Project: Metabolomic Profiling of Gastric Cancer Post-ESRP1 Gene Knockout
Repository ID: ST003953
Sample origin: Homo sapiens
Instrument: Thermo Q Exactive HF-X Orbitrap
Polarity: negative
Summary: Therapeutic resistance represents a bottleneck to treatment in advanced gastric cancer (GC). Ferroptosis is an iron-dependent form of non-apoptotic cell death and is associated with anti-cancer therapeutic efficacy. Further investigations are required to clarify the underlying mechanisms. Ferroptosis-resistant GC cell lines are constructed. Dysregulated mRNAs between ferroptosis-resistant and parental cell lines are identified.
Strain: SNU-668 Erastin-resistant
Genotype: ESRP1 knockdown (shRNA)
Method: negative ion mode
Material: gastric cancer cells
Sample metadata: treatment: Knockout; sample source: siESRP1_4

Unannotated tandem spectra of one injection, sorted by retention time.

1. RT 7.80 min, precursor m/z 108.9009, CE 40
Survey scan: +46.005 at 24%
57.006 886
74.954 999
97.277 942

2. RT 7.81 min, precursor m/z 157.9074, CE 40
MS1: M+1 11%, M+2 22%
61.987 575
70.998 111
86.993 205
100.932 46
102.988 314
114.988 195
115.920 43
125.872 107
127.869 40
130.983 999
131.984 61
157.907 475

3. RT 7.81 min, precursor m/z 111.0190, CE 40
50.395 163
57.634 161
72.643 174
108.788 159
111.019 999

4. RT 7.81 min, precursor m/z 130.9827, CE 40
102.988 999
115.920 523

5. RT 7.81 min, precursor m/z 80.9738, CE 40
64.724 999
70.949 991

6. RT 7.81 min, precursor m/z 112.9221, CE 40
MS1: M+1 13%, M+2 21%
68.994 75
97.930 68
102.989 123
112.922 999

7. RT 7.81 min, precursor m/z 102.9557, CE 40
53.003 402
74.993 722
78.719 403
84.342 470
92.959 999

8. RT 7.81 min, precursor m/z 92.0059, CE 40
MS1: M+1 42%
72.593 999
80.141 931

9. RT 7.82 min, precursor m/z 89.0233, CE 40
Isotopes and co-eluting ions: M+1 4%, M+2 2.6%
71.013 21
80.070 12
87.008 24
89.023 999

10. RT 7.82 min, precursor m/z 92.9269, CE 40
66.949 48
92.927 999

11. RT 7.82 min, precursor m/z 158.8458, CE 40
61.987 113
70.998 102
86.993 190
100.932 42
102.988 326
103.988 41
114.988 178
127.869 60
130.983 999
131.984 135
132.980 58
158.846 173

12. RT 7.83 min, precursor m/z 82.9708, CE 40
82.057 941
82.783 999

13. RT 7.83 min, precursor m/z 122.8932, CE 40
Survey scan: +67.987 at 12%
94.956 416
122.893 999

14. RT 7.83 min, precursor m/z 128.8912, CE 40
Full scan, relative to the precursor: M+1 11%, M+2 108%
52.961 6
102.988 21
128.891 999

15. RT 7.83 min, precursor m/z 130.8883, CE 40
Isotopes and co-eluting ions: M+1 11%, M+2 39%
102.987 31
103.987 8
130.888 999

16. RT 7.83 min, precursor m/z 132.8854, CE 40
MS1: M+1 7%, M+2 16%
80.929 17
92.024 21
99.925 29
115.919 28
132.885 999

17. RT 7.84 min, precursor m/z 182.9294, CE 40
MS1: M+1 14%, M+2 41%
61.987 999
146.969 47
182.929 501

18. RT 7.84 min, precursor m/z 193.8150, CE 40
158.846 107
160.841 999
193.815 44

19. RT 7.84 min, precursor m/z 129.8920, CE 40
102.988 418
103.001 68
129.891 999

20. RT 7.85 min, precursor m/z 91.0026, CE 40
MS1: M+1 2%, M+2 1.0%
55.997 999
56.039 959
58.933 946
70.954 726
77.006 800
77.056 792
80.116 918
82.974 697

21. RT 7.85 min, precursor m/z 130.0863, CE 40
86.992 71
102.988 360
130.086 999

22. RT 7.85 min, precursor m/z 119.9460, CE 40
61.987 999
76.964 120
92.959 959
93.959 123
114.098 85

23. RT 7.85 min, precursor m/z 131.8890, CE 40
61.916 57
80.076 70
115.920 141
131.889 999

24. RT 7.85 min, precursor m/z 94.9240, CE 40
51.023 56
78.958 999
79.956 250
94.924 874

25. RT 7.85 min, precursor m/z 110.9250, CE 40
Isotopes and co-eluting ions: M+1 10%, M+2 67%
80.083 75
110.925 999

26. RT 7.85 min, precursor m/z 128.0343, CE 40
88.039 122
92.925 136
108.936 127
126.059 132
128.035 999

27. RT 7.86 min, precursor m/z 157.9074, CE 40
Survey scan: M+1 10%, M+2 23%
61.987 322
70.998 102
86.993 172
102.988 285
114.988 176
125.872 81
130.983 999
131.984 69
157.908 262

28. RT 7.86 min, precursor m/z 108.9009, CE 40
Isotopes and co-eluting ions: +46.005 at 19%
108.900 999

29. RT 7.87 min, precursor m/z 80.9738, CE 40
71.104 999

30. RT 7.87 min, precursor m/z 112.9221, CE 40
97.929 196
98.135 76
102.989 185
112.922 999

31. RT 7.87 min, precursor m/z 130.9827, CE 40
102.987 999
115.920 374

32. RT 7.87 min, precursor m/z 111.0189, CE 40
109.034 148
111.019 999

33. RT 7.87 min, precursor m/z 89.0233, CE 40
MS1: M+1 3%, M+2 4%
71.013 27
73.890 10
87.008 23
89.023 999

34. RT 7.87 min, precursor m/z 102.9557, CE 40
55.046 487
74.992 473
92.958 999

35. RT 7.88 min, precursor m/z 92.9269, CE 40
85.894 57
92.927 999

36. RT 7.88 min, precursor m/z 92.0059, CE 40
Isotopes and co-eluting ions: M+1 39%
52.681 759
53.312 783
53.355 939
57.421 823
58.128 848
62.179 876
66.144 748
66.631 877
72.321 838
72.373 723
75.282 913
76.376 710
80.061 868
80.820 795
84.639 913
85.271 799
85.964 807
89.579 999

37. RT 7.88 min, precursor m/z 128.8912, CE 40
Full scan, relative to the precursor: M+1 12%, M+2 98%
64.080 8
102.988 31
128.891 999

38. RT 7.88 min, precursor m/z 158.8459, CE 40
61.987 84
70.998 110
86.993 185
102.988 329
103.988 44
114.988 187
127.869 43
130.983 999
131.984 143
132.980 57
158.846 148

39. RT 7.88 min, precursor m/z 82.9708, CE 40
51.945 889
66.966 944
80.049 959
80.060 999

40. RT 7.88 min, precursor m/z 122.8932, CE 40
61.666 85
94.956 329
101.988 76
114.291 84
122.893 999

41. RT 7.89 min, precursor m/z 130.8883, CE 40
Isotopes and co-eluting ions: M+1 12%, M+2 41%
102.988 46
103.989 8
130.888 999

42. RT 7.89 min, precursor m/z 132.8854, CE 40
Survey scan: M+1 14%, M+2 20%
80.075 18
92.024 37
115.920 22
132.885 999

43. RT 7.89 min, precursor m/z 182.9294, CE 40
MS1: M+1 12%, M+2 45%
61.987 999
146.970 45
182.929 493

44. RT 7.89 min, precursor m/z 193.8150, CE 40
158.846 101
160.841 999

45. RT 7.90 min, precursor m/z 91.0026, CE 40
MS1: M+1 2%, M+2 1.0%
63.521 999

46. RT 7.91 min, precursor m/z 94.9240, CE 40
78.958 999
79.956 237
94.924 743

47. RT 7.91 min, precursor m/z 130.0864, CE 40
102.987 417
130.087 999

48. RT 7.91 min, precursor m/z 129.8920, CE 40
73.105 55
88.040 84
102.988 416
104.084 66
129.892 999

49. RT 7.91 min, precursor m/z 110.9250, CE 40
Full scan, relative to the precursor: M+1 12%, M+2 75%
81.172 67
106.159 65
110.925 999

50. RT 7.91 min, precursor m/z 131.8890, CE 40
88.089 51
103.988 59
131.889 999

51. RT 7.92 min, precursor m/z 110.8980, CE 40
66.420 752
82.736 775
93.804 833
110.897 999

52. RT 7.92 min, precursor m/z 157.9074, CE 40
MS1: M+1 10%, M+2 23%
61.987 495
70.998 94
86.993 171
102.988 307
114.988 198
125.873 78
130.983 999
131.984 60
157.907 383

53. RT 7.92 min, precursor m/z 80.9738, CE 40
54.883 999

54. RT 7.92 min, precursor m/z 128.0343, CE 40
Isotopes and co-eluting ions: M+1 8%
80.218 171
84.978 245
128.034 999

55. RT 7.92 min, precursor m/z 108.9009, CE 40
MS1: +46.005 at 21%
72.520 906
108.900 999

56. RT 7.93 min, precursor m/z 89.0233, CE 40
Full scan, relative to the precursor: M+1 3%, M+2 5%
71.013 19
75.814 11
87.007 20
89.023 999

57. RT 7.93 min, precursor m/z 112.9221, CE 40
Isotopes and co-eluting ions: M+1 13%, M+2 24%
102.988 215
104.550 75
112.922 999

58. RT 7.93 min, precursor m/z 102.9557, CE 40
52.663 390
62.527 327
92.959 999

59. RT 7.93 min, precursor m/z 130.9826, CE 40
51.055 203
92.077 235
102.987 999
115.920 259

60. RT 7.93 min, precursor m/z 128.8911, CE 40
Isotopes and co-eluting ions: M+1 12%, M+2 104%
102.987 11
128.891 999

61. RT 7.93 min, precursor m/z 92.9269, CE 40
67.401 47
73.565 65
92.927 999

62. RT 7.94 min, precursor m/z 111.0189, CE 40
73.752 164
111.019 999

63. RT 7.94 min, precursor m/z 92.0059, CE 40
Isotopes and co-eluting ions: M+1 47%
55.820 999
